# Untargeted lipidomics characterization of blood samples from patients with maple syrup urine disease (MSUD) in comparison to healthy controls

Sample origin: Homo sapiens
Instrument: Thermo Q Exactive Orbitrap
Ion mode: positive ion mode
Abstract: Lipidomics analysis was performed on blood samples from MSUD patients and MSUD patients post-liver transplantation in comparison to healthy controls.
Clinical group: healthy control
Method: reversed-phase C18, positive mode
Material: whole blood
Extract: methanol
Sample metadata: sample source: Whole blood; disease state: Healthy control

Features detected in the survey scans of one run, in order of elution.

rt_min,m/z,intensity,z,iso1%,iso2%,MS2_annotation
1.30,478.293,2.2e6,1,25,-,
1.32,666.433,2.7e6,1,36,-,
1.32,450.357,5.6e5,-,-,-,C27H48NO4+
1.34,400.342,2.2e7,1,26,4,C23H46NO4+
1.36,528.308,1.1e6,1,29,-,LPE 22:5; C27H46NO7P [M+H]+
1.36,452.277,4.1e5,-,-,-,LPE 16:1; C21H42NO7P [M+H]+
1.38,1095.627,1.5e6,1,58,23,
1.38,548.317,1.3e6,2,60,-,
1.40,546.355,1.2e6,1,39,-,
1.40,313.273,4.4e5,1,19,-,C19H37O3+
1.40,638.401,4.4e5,-,-,-,
1.42,496.339,1.8e8,1,27,5,
1.42,426.357,2.0e7,1,28,4,C25H48NO4+
1.42,518.321,6.9e6,1,27,-,
1.42,534.295,4.1e6,1,28,7,
1.42,991.671,4.0e6,-,-,-,C48H101N2O14P2+
1.42,554.392,3.5e6,1,27,5,
1.42,1111.508,6.7e5,1,69,23,
1.44,526.314,3.5e7,1,27,5,
1.44,594.376,4.7e6,1,32,-,
1.44,580.360,1.3e6,1,29,-,
1.44,601.334,1.1e6,1,34,-,
1.44,548.296,7.2e5,-,-,-,
1.44,341.305,6.9e5,1,21,-,
1.44,508.303,4.7e5,-,-,-,
1.44,504.308,4.4e5,1,25,-,LPE 20:3; C25H46NO7P [M+H]+
1.47,454.292,2.5e7,1,24,4,LPE 16:0; C21H44NO7P [M+H]+
1.47,624.350,3.5e6,1,35,-,
1.47,610.334,1.1e6,-,-,-,
1.47,476.274,4.6e5,1,18,-,
1.47,469.389,4.4e5,1,29,-,
1.49,580.408,4.2e5,1,34,-,
1.51,522.355,1.5e7,1,29,5,
1.51,552.329,8.7e5,1,28,-,
1.51,544.337,7.8e5,1,29,-,LPC 18:1; C26H52NO7P [M+Na]+
1.51,464.313,7.3e5,-,-,-,
1.51,414.357,7.0e5,1,27,-,CAR 17:0; C24H47NO4 [M+H]+
1.51,560.312,5.5e5,-,-,-,
1.53,452.373,6.4e5,-,-,-,C27H50NO4+
1.53,622.408,6.2e5,1,35,-,C31H61NO9P [M]+
1.55,480.309,1.4e7,1,26,4,
1.55,480.344,2.6e6,-,-,-,
1.55,652.382,1.6e6,1,33,8,
1.55,636.423,1.6e6,1,30,-,
1.55,445.309,6.5e5,1,26,-,
1.55,421.271,4.9e5,-,-,-,
1.55,719.533,4.9e5,-,-,-,
1.57,482.360,5.9e6,1,27,-,C24H53NO6P+
1.57,530.324,2.9e6,1,28,6,LPE 22:4; C27H48NO7P [M+H]+
1.57,388.288,4.4e5,-,-,-,
1.60,510.356,2.4e6,1,29,4,
1.62,438.298,1.4e7,1,24,-,
1.62,650.439,3.7e6,1,39,8,
1.62,440.314,2.1e6,-,-,-,
1.62,580.361,6.1e5,-,-,-,
1.62,704.448,4.2e5,1,45,-,
1.64,508.376,2.5e6,-,-,-,
1.64,694.465,9.6e5,1,42,-,C35H69NO10P [M]+
1.64,680.413,6.1e5,1,33,-,
1.64,468.309,4.8e5,1,26,-,
1.64,1123.660,4.7e5,1,64,-,
1.66,330.337,2.5e6,1,22,-,C20H44NO2+
1.68,428.373,1.3e7,1,28,4,
1.68,464.314,3.6e6,1,26,-,
1.68,466.330,6.9e5,1,30,-,
1.68,311.258,4.3e5,1,21,-,
1.70,902.538,5.2e5,1,49,-,
1.70,413.341,4.6e5,-,-,-,
1.75,546.353,9.6e6,1,31,-,
1.75,562.327,2.9e6,1,29,-,
1.75,582.424,2.0e6,1,33,-,
1.75,608.392,8.3e5,1,32,-,
1.75,454.389,6.5e5,-,-,-,C27H52NO4+
1.75,564.366,5.2e5,1,30,-,
1.75,588.364,4.2e5,-,-,-,
1.77,524.371,7.1e7,1,29,5,
1.77,622.407,3.0e6,1,34,-,C31H61NO9P [M]+
1.77,566.381,1.2e6,-,-,-,
1.77,678.470,7.5e5,-,-,-,
1.77,892.517,7.3e5,1,53,26,
1.77,452.313,5.3e5,1,25,-,
1.79,874.507,6.1e5,-,-,-,
1.81,482.324,9.9e6,1,26,4,
1.81,876.522,4.5e6,1,50,18,
1.81,580.360,7.0e5,-,-,-,
1.81,550.386,4.3e5,-,-,-,LPC 20:1; C28H56NO7P [M+H]+
1.83,703.538,8.9e5,1,38,-,
1.85,846.548,3.0e6,1,52,29,
1.85,904.553,1.1e6,1,48,18,
1.85,664.454,9.3e5,1,37,-,
1.85,868.532,4.3e5,1,44,-,
1.88,654.331,1.0e7,1,36,-,
1.88,695.358,4.8e6,1,38,-,
1.88,806.553,3.1e6,1,45,27,C42H81NO11P+
1.88,256.263,7.0e5,1,18,-,
1.90,678.470,1.6e6,1,39,9,
1.90,804.501,1.5e6,1,48,21,
1.90,762.527,6.0e5,1,45,-,C40H76NO10P [M+H]+
1.90,608.392,4.2e5,-,-,-,
1.92,860.527,4.6e6,-,-,-,
1.92,862.540,1.4e6,1,44,12,
1.92,564.366,8.2e5,-,-,-,
1.92,554.176,7.4e5,1,50,-,
1.94,466.329,9.9e6,-,-,-,
1.94,788.543,3.5e6,1,46,-,
1.94,858.512,9.7e5,1,49,-,
1.94,830.516,7.6e5,1,49,-,
1.94,804.538,7.1e5,1,47,-,
1.94,687.459,4.8e5,1,59,-,
1.96,830.553,5.0e6,1,50,-,
1.96,717.554,7.1e5,1,40,-,
1.96,703.538,5.1e5,1,43,-,
1.98,832.568,4.9e6,1,47,-,
1.98,861.531,2.3e6,-,-,-,
1.98,828.537,1.0e6,1,48,-,
1.98,419.352,8.5e5,-,-,-,
1.98,715.538,8.4e5,1,46,-,
1.98,854.553,6.7e5,1,49,-,
1.98,614.535,6.7e5,1,44,10,
1.98,886.543,5.9e5,1,53,-,
2.00,788.506,2.5e6,1,46,-,
2.00,786.527,1.1e6,1,44,-,
2.00,888.558,9.8e5,1,50,-,
2.00,592.397,9.7e5,1,37,-,
2.00,776.542,8.5e5,1,47,12,
2.00,842.516,5.9e5,1,48,-,
2.00,619.491,4.1e5,1,40,-,
2.02,358.368,5.3e6,1,23,-,C22H48NO2+
2.02,594.413,1.0e6,1,33,-,
2.02,890.572,4.7e5,1,42,18,
2.05,820.533,1.4e6,1,45,14,
2.05,814.521,1.4e6,1,53,-,
2.05,363.252,5.5e5,1,24,-,
2.05,552.402,4.5e5,-,-,-,LPC 20:0; C28H58NO7P [M+H]+
2.07,874.579,2.3e6,1,51,27,
2.07,856.569,9.6e5,1,53,-,
2.07,620.428,5.5e5,1,33,-,PC 24:1; C32H62NO8P [M+H]+
2.07,786.491,5.4e5,1,48,-,
2.07,852.537,4.8e5,1,50,-,
2.09,812.540,8.6e6,1,48,-,
2.09,834.582,1.9e6,1,41,19,
2.09,842.552,5.3e5,1,50,-,
2.09,594.492,4.6e5,1,37,-,
2.09,552.366,4.0e5,1,37,-,
2.11,790.558,8.2e7,1,47,13,
2.11,844.532,3.8e6,1,52,-,
2.11,848.611,3.5e6,1,52,15,C49H86NO8P [M+H]+
2.11,828.509,1.6e6,1,45,-,
2.11,832.531,1.6e6,1,52,21,
2.11,284.294,7.9e5,1,20,-,
2.11,870.548,4.5e5,1,47,-,
2.13,770.496,6.4e5,1,38,-,
2.13,550.467,4.1e5,1,33,-,
2.13,744.517,4.0e5,1,42,-,
2.15,788.542,1.0e7,1,47,-,
2.15,816.573,9.6e6,1,48,-,
2.15,748.511,3.6e6,1,41,13,
2.15,367.336,3.3e6,1,30,-,
2.15,838.556,1.1e6,1,49,-,
2.15,415.356,8.2e5,1,29,-,
2.15,841.641,7.9e5,1,51,-,
2.15,628.194,7.2e5,-,-,-,
2.15,872.563,6.8e5,1,50,-,
2.15,385.346,6.2e5,-,-,-,
2.15,796.511,4.8e5,1,46,-,
2.15,846.589,4.6e5,1,53,-,
2.17,401.341,3.9e7,1,30,-,
2.17,814.558,5.5e6,1,47,-,
2.17,858.584,3.1e6,1,51,-,
2.17,860.599,2.4e6,1,45,17,
2.17,774.527,2.3e6,1,50,-,
2.17,804.573,1.7e6,1,49,12,
2.17,839.627,7.1e5,1,60,-,
2.17,745.584,5.3e5,1,39,9,
2.19,622.444,3.5e6,1,37,-,PC 24:0; C32H64NO8P [M+H]+
2.19,816.537,2.7e6,1,51,24,
2.19,743.569,5.6e5,1,42,-,
2.21,772.512,1.6e6,1,45,-,
2.21,770.532,5.9e5,1,47,-,
2.21,746.496,5.1e5,1,48,-,
2.24,826.522,1.4e6,1,48,23,
2.24,844.568,7.4e5,1,51,-,
2.24,802.521,4.4e5,1,47,-,
2.24,336.326,4.0e5,-,-,-,
2.26,746.532,1.9e6,1,45,-,C40H77NO9P+
2.26,810.527,1.4e6,1,50,-,
2.26,748.547,1.2e6,1,41,11,
2.26,383.331,8.9e5,1,28,-,C27H43O+
2.26,399.326,7.6e5,-,-,-,
2.26,689.474,4.8e5,-,-,-,
2.28,391.284,2.4e7,1,26,-,
2.28,843.657,5.5e6,1,50,16,
2.28,449.337,1.8e6,1,33,5,
2.28,429.240,1.6e6,1,28,6,
2.28,413.266,1.5e6,1,25,-,
2.28,478.389,1.4e6,1,28,-,
2.28,798.527,1.3e6,1,49,-,
2.28,149.023,1.3e6,1,9,-,
2.28,209.081,1.2e6,1,13,-,
2.28,191.070,1.1e6,1,10,-,C11H11O3+
